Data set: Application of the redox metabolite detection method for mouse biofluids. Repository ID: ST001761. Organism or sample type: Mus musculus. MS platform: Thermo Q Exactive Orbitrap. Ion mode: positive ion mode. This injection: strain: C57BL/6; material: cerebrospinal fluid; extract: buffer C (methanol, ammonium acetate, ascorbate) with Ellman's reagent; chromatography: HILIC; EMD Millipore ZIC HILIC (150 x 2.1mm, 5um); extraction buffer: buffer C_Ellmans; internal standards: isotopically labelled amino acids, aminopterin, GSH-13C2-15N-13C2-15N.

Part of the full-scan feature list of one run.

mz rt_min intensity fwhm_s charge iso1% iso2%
510.311 1.55 4.1e4 95 - - -
240.142 1.55 2.8e4 42 - - -
445.332 1.55 2.6e4 14 - - -
185.117 1.55 2.4e4 20 - - -
181.122 1.55 2.2e4 15 - - -
404.235 1.55 2.0e4 18 - - -
173.119 1.57 4.4e4 29 - - -
74.104 1.57 3.8e4 15 - - -
574.494 1.57 3.6e4 41 - - -
280.162 1.57 2.9e4 35 - - -
355.284 1.57 2.7e4 23 - - -
205.137 1.57 2.7e4 29 - - -
91.054 1.57 2.7e4 51 - - -
769.709 1.57 2.5e4 15 - - -
793.709 1.57 2.1e4 11 - - -
522.281 1.60 3.4e4 41 - - -
322.909 1.60 3.0e4 45 - - -
208.191 1.60 2.7e4 63 - - -
136.076 1.60 2.7e4 12 - - -
142.086 1.60 2.4e4 23 - - -
432.387 1.60 2.1e4 11 - - -
304.205 1.60 2.1e4 12 - - -
370.147 1.60 2.0e4 9 - - -
224.185 1.62 3.1e4 42 - - -
122.060 1.62 2.7e4 32 - - -
178.131 1.62 2.7e4 23 - - -
213.232 1.62 2.2e4 23 - - -
88.021 1.62 2.1e4 8 - - -
658.508 1.65 2.4e4 23 - - -
278.268 1.65 2.4e4 33 - - -
123.080 1.65 2.3e4 11 - - -
332.999 1.67 2.8e4 27 - - -
891.817 1.67 2.3e4 17 - - -
256.175 1.67 2.2e4 18 - - -
540.447 1.67 2.1e4 17 - - -
127.087 1.70 2.2e4 15 - - -
74.060 1.72 2.7e4 50 - - -
478.388 1.72 2.3e4 12 - - -
489.303 1.75 3.0e4 15 - - -
417.040 1.75 2.8e4 21 - - -
